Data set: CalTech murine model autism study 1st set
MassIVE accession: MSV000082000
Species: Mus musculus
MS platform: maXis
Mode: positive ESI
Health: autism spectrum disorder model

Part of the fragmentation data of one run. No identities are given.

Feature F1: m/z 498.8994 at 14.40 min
m/e = 226.9498 362.9330 90.9734 158.9621 294.9425 216.9183 135.0007 497.2092 184.8902 212.1041 324.9280 227.9444 497.0329 496.3360 496.9739 138.9107 199.0134 169.0463 190.0973 451.9858 268.0251 348.8626 226.8752 294.0899 145.9023 170.0327 226.2428 252.8784
height = 100.0 50.6 42.2 31.6 23.2 19.4 19.0 15.6 13.5 13.5 13.5 13.1 12.2 11.8 11.8 11.4 11.0 10.1 10.1 10.1 9.7 9.7 9.3 9.3 8.9 8.4 8.4 8.4

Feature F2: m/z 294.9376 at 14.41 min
m/e = 226.9517 90.9761 158.9638 254.1512 204.9626 208.8917 80.9469 236.1363 158.8069 253.1151 293.1118 192.0877 227.9564 168.0779 171.1093 228.9542 253.0390 268.1998 199.9930 233.8985 252.9796 292.7554 87.9765
height = 100.0 54.5 47.4 5.2 4.8 4.8 4.7 4.7 4.5 4.3 4.3 4.2 4.2 3.8 3.8 3.8 3.8 3.6 3.3 3.1 2.9 2.2 1.9

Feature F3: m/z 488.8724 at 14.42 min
m/e = 226.9474 216.9202 90.9755 352.8991 487.3534 82.9416 135.0042 184.8907 420.8831 291.8814 362.9367 242.9272 284.9035 179.0258 322.8046 217.9248 255.0269 486.3575 136.0049 406.1353 106.9630 218.1050 230.9826 420.9463 288.9359 374.8268 107.9570 190.0208
height = 100.0 80.1 61.9 40.7 34.2 24.2 23.4 21.6 19.5 17.3 15.6 13.9 13.4 13.0 13.0 12.5 12.1 12.1 11.7 11.7 11.3 11.3 11.3 10.8 10.4 10.4 10.0 10.0

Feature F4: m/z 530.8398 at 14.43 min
m/e = 226.9496 158.9625 90.9734 216.9228 135.0027 246.8492 294.9273 254.0530 448.9508 362.9284 188.0292 132.9854 190.0050 91.9776 171.9857 198.8723 200.9597 243.9410 256.9128 314.8693 175.9404 244.9144 374.8785 276.0372 329.1479 529.2991 356.9807 230.9771
height = 100.0 29.6 27.0 20.9 20.4 17.0 16.1 15.6 13.0 12.2 11.7 10.9 10.9 10.4 10.0 10.0 10.0 10.0 10.0 10.0 9.6 9.6 9.1 8.7 8.7 8.7 8.3 7.8

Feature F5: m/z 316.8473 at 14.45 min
m/e = 80.9456 148.9349 315.2009 158.9594 315.1546 249.0634 150.9314 247.9700 184.8685 233.9167
height = 100.0 33.6 25.0 16.4 15.0 10.5 9.1 8.2 7.7 5.0

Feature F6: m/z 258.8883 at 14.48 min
m/e = 90.9772 147.0069 199.0320 201.0793 257.1017 189.0593 216.9043 257.1516 257.1740
height = 100.0 21.7 16.8 16.1 16.1 14.7 14.7 11.9 11.2

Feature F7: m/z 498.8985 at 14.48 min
m/e = 226.9511 90.9761 362.9266 102.0316 184.8886 362.8842 162.9948 158.9625 294.9341 227.9460 80.9498 82.9433 496.5651 158.9359 216.9191 270.9758 188.9573 245.1119 298.8579 346.0034 432.9978 469.8655 456.2440 206.8883 296.8716 229.9654 490.8164 363.9704
height = 100.0 18.5 18.0 16.0 14.0 13.1 12.7 11.4 10.5 9.1 8.7 7.3 6.7 6.0 6.0 5.8 5.6 5.3 5.3 5.3 5.3 5.3 5.1 4.9 4.7 4.2 4.2 4.0

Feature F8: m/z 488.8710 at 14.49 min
m/e = 226.9501 216.9226 158.9595 487.3270 420.8848 310.8391 418.9683 219.9474 422.8745 307.0346 218.9250 487.1261 162.9955 430.9399 300.9739 190.8997 282.9848 365.1086 80.9483 284.9127 386.8837 182.8946 258.9383 354.8895 160.9674 366.9833 90.9743 294.9372
height = 100.0 61.1 46.9 38.9 17.7 17.3 17.3 15.9 15.0 14.2 12.8 12.8 12.4 12.4 11.1 10.6 10.6 10.6 10.2 10.2 10.2 9.7 9.7 9.7 9.3 9.3 8.9 8.4

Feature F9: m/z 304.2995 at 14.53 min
m/e = 304.3014 212.2359 170.0287 219.0951 262.9188 235.9242 104.0060 107.9645 237.0893 92.0546 80.9475 135.0492 281.0151
height = 100.0 24.9 19.7 9.7 7.9 7.6 7.3 7.0 6.5 5.6 5.3 5.3 4.1

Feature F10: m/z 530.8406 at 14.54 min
m/e = 226.9508 158.9628 268.9751 90.9762 362.9236 132.9843 190.8967 161.0190 292.9391 373.9403 160.9680 80.9469 200.9723 338.8937 218.9158 336.9529 203.0629 242.8459 273.2988 354.0823 395.2750 485.3446 200.8646 240.9251 182.8928 270.9802 418.1553 474.1759
height = 100.0 19.7 17.5 16.9 12.1 11.7 9.1 7.1 6.9 6.9 6.5 6.3 6.3 6.3 6.1 6.1 5.8 5.6 5.6 5.6 5.6 5.6 5.4 5.4 5.2 5.2 5.0 5.0

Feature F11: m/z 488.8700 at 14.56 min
m/e = 226.9525 216.9229 158.9641 90.9769 218.9158 352.8803 80.9481 354.8941 284.8279 487.3283 420.7959 354.9394 293.9435 362.9311 420.8798 165.1163 208.8923 296.9847 339.0331 422.1057 318.8514 487.2754 242.9241 184.8870 198.8627 304.9712 227.1798 360.9598
height = 100.0 85.2 48.2 38.5 34.9 28.5 21.7 21.7 19.7 19.7 17.7 13.7 13.3 13.3 12.9 11.6 11.6 11.6 11.6 11.6 11.2 10.4 10.0 9.6 9.6 9.6 9.2 9.2

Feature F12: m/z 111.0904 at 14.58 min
m/e = 111.0903 88.0023
height = 100.0 12.3

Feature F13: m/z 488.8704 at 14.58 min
m/e = 226.9506 352.8956 487.3256 216.9198 218.9208 90.9738 158.9649 80.9451 422.8888 148.9429 276.0295 242.8441 98.9089 318.8538 257.0491 284.8967 284.9191 334.7956 391.0462 419.9000 487.2305 166.0837 184.8843 217.9238 430.9765 82.9146 235.8100 163.0023
height = 100.0 77.0 63.7 58.9 27.8 27.4 25.8 20.2 17.7 14.9 12.9 12.1 10.9 10.1 9.3 9.3 9.3 8.9 8.9 8.9 8.9 8.5 8.5 8.1 7.7 7.3 7.3 6.9

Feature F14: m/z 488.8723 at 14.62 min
m/e = 226.9501 216.9231 352.9010 487.3295 90.9743 353.9026 420.8844 158.9659 284.9089 354.8924 274.1825 218.9128 286.9020 352.8093 184.8831 82.9456 421.9054 244.9621 214.7922 242.8620 234.8967 415.2372 141.9826 487.2392 486.3398 288.9312 185.8886 319.8444
height = 100.0 86.5 30.8 24.3 17.9 17.3 17.3 15.5 15.2 14.4 12.0 11.4 10.9 10.9 9.4 8.5 8.2 7.9 7.6 7.6 7.3 7.0 6.7 6.7 6.5 6.2 5.9 5.6

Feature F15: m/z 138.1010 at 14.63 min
m/e = 138.1026 121.0751 126.8271
height = 100.0 7.0 2.8

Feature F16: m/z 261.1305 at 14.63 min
m/e = 90.9757 204.1095 135.1025 245.1545 220.1709 238.8811 115.0529 165.0886 237.9831 219.1371 243.1374 203.9953 203.0830
height = 100.0 93.5 80.6 77.4 74.2 74.2 70.9 67.7 67.7 54.8 54.8 51.6 45.1

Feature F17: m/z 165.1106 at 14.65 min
m/e = 165.1122 124.0860 148.0883 149.0835 147.0901 83.0588 163.1221 123.0932
height = 100.0 23.8 14.3 10.0 7.8 6.8 6.5 6.2

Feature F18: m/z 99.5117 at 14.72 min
m/e = 97.0085 88.0017 98.0057 96.0099 93.0017 74.9379 92.9473
height = 100.0 44.2 11.4 11.3 5.9 3.5 3.1

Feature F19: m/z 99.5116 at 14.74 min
m/e = 97.0080 88.0042 98.0054 97.0644 87.0047 96.0079 97.1077 92.9363
height = 100.0 25.6 10.6 4.5 4.3 4.3 2.9 2.1

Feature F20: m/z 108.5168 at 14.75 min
m/e = 98.0122 97.0008 87.0030 106.0117
height = 100.0 28.8 28.0 16.8

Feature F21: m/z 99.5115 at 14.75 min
m/e = 97.0094 88.0037 98.0068 96.0100 78.9965 89.0000 79.9974 87.0053 92.9451 76.9343
height = 100.0 40.9 23.0 16.7 12.3 12.2 5.3 4.3 3.2 2.2

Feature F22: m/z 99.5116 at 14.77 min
m/e = 97.0090 88.0039 98.0059 92.9481 87.0043 89.9553 96.0085 89.0005 97.9887 74.9363
height = 100.0 33.0 12.3 5.8 5.6 5.0 4.0 3.4 2.2 2.0

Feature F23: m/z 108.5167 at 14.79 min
m/e = 98.0127 96.0089 87.0042 86.0057 106.0142 88.0043 95.0109 104.0161 97.0093 97.9477 78.0008 85.9434 103.0486 105.0023 94.9410 98.9471 105.0130 99.9470 76.9995
height = 100.0 69.7 65.8 44.6 24.9 14.6 11.2 10.3 8.8 8.8 7.3 7.3 7.3 7.3 7.0 7.0 7.0 6.7 6.4

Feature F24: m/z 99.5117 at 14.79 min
m/e = 97.0082 96.0085 87.0035 88.0039 98.0063 89.0007 90.9447 92.9459 97.1048 79.0437 74.9342 78.0016 97.9849
height = 100.0 24.8 23.1 21.7 10.3 5.5 3.0 2.3 1.9 1.7 1.6 1.5 1.4

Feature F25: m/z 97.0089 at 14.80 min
m/e = 94.0111 77.9856 95.0148 86.0058 74.9419 77.0011
height = 100.0 65.6 60.7 52.5 50.8 39.4

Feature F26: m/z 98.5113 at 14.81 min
m/e = 96.0085 87.0036 97.0087 95.0100 88.0054 78.0001 88.0227 90.9475 90.0351 79.0170 88.9855 83.9961
height = 100.0 87.6 66.1 20.2 11.7 6.5 5.6 5.4 3.1 2.6 2.5 2.4

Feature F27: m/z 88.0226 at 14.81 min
m/e = 86.0061 79.9920 78.9984 76.9309
height = 100.0 20.1 14.4 13.0

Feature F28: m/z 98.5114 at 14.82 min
m/e = 96.0087 87.0033 97.0096 95.0097 86.0057 88.0216 90.9476 87.0509 95.1200 86.0264 92.9480 90.0050 77.9992
height = 100.0 98.1 13.0 11.2 4.2 4.0 3.8 2.6 2.4 2.3 2.1 1.9 1.6

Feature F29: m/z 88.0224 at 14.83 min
m/e = 86.0053 79.0025 77.0002 84.0479
height = 100.0 26.5 24.2 9.9

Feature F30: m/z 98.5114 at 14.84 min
m/e = 96.0091 87.0033 95.0119 77.9980 97.0096 86.0054 88.0049 90.9452 88.0218
height = 100.0 95.7 11.6 11.5 7.0 6.7 3.2 2.7 1.8

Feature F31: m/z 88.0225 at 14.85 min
m/e = 86.0057 85.0160 76.9990 77.9887
height = 100.0 12.4 10.6 8.1

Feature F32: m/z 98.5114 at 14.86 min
m/e = 87.0037 96.0089 95.0101 77.9976 90.9468 88.0048 97.0083 86.0069 87.0911 87.0611 90.0098 90.0822
height = 100.0 93.0 6.8 5.9 5.8 5.0 4.2 3.5 2.1 1.6 1.3 1.1

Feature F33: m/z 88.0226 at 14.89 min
m/e = 86.0063 77.9970 76.9988 85.0057 74.9283 86.0272 86.0734
height = 100.0 12.4 6.1 6.1 5.1 3.8 3.2

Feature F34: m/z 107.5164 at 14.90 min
m/e = 86.0049 93.0198 95.0113 77.0004 92.9553 104.0175 94.0143
height = 100.0 89.6 58.6 29.3 28.4 22.4 20.7

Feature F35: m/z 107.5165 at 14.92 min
m/e = 95.0120 86.0050 88.9506 96.0089 74.9455 89.9631
height = 100.0 63.1 45.1 41.4 31.6 15.0

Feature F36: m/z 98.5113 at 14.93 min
m/e = 96.0085 87.0032 77.9977 90.9467 95.0110 86.0062 97.0090 88.9513 88.0055
height = 100.0 85.9 9.1 8.0 6.0 5.7 4.1 1.9 1.6

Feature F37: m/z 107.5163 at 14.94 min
m/e = 86.0047 95.0133 84.0167 79.0213 93.0204 87.9459 78.9968 97.9516 97.9032 104.0360
height = 100.0 35.6 28.2 20.1 18.8 16.1 15.4 12.8 11.4 11.4

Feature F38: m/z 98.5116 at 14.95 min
m/e = 87.0037 96.0088 77.9981 90.9470 86.0059 97.0096 88.0045 95.0106
height = 100.0 48.2 9.2 6.2 5.1 3.5 2.0 1.8

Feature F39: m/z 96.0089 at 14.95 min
m/e = 87.0036 86.0057 96.0097 90.9478 90.0986 89.9634 85.0082 78.9864 94.0645 93.0184 76.9318 81.9334
height = 100.0 58.6 55.0 31.8 6.8 5.6 4.9 4.5 4.4 4.0 3.5 3.0

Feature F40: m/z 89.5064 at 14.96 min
m/e = 87.0041 77.9987 88.0029 86.0068 79.0158 81.9350 74.9361 86.9430 76.9991 79.0021
height = 100.0 8.0 5.3 3.8 2.8 2.0 1.9 1.2 1.2 1.2

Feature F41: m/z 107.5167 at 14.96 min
m/e = 87.0036 86.0067 96.0090 99.9469 77.9995 95.0100 90.9484 105.0140 97.9506 96.0947 88.0150 103.0974 77.0003 97.0081 101.0230 90.9035 100.9416 105.9987 103.0153 95.9860 101.9458 105.9573
height = 100.0 29.6 26.0 22.4 10.0 9.5 9.0 8.9 5.5 3.3 3.1 2.8 2.7 2.7 2.7 2.6 2.3 2.3 2.3 2.1 2.1 2.0

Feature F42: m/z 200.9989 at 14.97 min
m/e = 158.9618 176.9727 114.9713 128.9525 146.9595 153.9546 131.9747 90.9488 135.9464 178.9734 177.9751 134.9864 117.9344 159.9643 115.9782 149.9818 157.9789 100.9399 108.9584 116.9737 132.9619 141.9591 124.9678 150.9794 125.9630 133.9883 160.9597 89.9387
height = 100.0 85.7 84.1 57.8 51.7 43.5 35.3 34.5 31.7 29.4 22.5 20.7 19.4 18.9 18.7 18.2 18.2 14.3 13.5 12.8 12.3 12.3 11.8 11.3 10.7 10.7 10.7 10.2

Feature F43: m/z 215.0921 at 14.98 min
m/e = 213.1126 84.9602 149.9380 172.9715 167.9473 174.9330 159.9687 178.9126 190.0060 97.9676 112.0386 151.9505 165.9384 184.9994 162.0006 192.9496 118.9421 205.9260 102.9700 108.9053 90.8966 190.9706 143.9984 204.9470 208.8835 113.9626 212.9372 119.9687
height = 100.0 86.5 82.0 57.3 48.3 38.2 37.1 37.1 37.1 33.7 33.7 33.7 33.7 33.7 32.6 31.5 30.3 30.3 29.2 29.2 28.1 28.1 27.0 27.0 27.0 25.9 25.9 24.7

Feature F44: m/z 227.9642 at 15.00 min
m/e = 181.9503 163.9400 204.9687 186.9550 114.9711 161.9681 128.9485 184.9669 187.9556 140.9968 135.9443 182.1095 145.9315 146.9610 90.9459 159.0079 143.9522 117.9771 97.9673 118.9395 179.9501 192.9403 196.1092 215.9230 116.9707 100.9460 174.8982 178.9927
height = 100.0 92.5 64.1 63.8 26.6 23.9 20.6 18.3 17.1 16.3 14.8 14.1 13.3 12.3 11.8 11.8 11.3 11.1 10.8 9.5 8.5 8.3 7.8 7.8 7.5 7.3 7.3 7.0

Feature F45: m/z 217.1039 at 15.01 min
m/e = 217.1031 215.0882 74.9342 176.9702 99.0840 175.9895 162.9206 214.9051 109.1002 143.9236 129.9743 118.9436 212.9093 149.0075 192.9600 206.9361 130.9936 173.9834 179.9567 165.0034 167.0250 190.9824 133.9273 134.9472 205.8805 151.9375 144.9632 163.8857
height = 100.0 13.6 9.0 8.5 7.2 6.2 5.5 5.5 5.3 5.3 4.9 4.7 4.7 4.5 4.5 4.5 4.1 4.1 4.1 4.0 4.0 3.8 3.6 3.6 3.6 3.4 3.2 3.2
